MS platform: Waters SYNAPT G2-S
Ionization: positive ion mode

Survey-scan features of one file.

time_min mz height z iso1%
4.16 291.121 6.3e2 - -
4.16 116.975 4.8e2 - -
4.16 173.984 4.0e2 - -
4.22 318.226 9.8e2 - -
4.22 173.079 8.2e2 - -
4.22 131.951 7.4e2 - -
4.22 413.140 7.1e2 - -
4.22 237.111 6.7e2 - -
4.22 279.156 6.3e2 - -
4.22 467.157 5.4e2 - -
4.22 349.035 5.4e2 - -
4.22 103.956 2.6e2 - -
4.36 173.096 7.9e2 - -
4.36 337.161 5.9e2 - -
4.42 297.078 5.4e2 - -
4.42 237.147 5.4e2 - -
4.42 169.101 3.3e2 - -
4.63 217.087 1.0e3 - -
4.63 119.068 8.7e2 - -
4.69 195.106 3.7e2 - -
4.89 391.131 7.3e2 - -
4.89 223.169 6.6e2 - -
4.89 158.961 6.5e2 - -
4.89 261.129 3.1e2 - -
4.89 111.969 2.7e2 - -
4.97 311.147 1.1e3 - -
4.97 170.998 6.0e2 - -
4.97 194.117 4.2e2 - -
4.97 138.990 3.9e2 - -
4.97 382.058 3.4e2 - -
5.02 251.163 9.7e2 - -
5.02 149.096 8.7e2 - -
5.02 121.102 7.8e2 - -
5.02 173.078 6.7e2 - -
5.02 315.086 6.5e2 - -
5.02 163.111 6.2e2 - -
5.02 289.102 5.8e2 - -
5.02 110.976 2.8e2 - -
5.10 467.187 9.2e2 - -
5.10 142.966 8.5e2 - -
